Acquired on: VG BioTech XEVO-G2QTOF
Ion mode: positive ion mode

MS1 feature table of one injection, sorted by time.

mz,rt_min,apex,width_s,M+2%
158.984,9.67,1.9e2,1,-
142.991,9.67,1.2e2,4,-
190.954,9.68,2.3e2,1,-
195.996,9.68,1.1e2,2,-
283.256,9.69,1.4e2,3,-
221.971,9.69,1.5e2,2,-
91.504,9.69,3.6e2,3,-
279.230,9.69,2.4e2,4,-
140.990,9.69,1.9e2,3,-
147.928,9.69,1.7e2,2,-
188.977,9.69,1.2e2,1,-
163.037,9.70,1.8e2,4,-
113.017,9.70,3.8e2,3,-
182.961,9.71,2.2e2,3,-
355.412,9.71,1.5e2,1,-
221.975,9.71,1.1e2,3,-
284.909,9.72,2.6e2,3,-
188.958,9.72,2.4e2,4,-
85.075,9.72,1.5e2,1,-
223.988,9.72,3.3e2,3,-
131.531,9.72,2.1e2,4,-
354.421,9.72,2.1e2,2,-
171.150,9.72,1.4e2,2,-
255.228,9.73,2.5e2,2,-
279.237,9.73,1.9e2,2,-
99.512,9.73,1.3e2,2,-
148.059,9.73,1.2e2,7,-
132.531,9.73,1.1e2,2,-
190.959,9.74,2.7e2,3,-
223.991,9.74,2.3e2,7,-
163.039,9.74,2.1e2,1,-
221.970,9.74,1.8e2,3,-
149.926,9.74,1.8e2,1,-
174.957,9.75,1.1e2,1,-
283.267,9.75,1.2e2,9,-
254.159,9.75,1.2e2,2,-
221.981,9.75,1.1e2,2,-
158.964,9.75,2.0e2,2,-
143.956,9.76,1.4e2,2,-
142.992,9.76,1.3e2,2,-
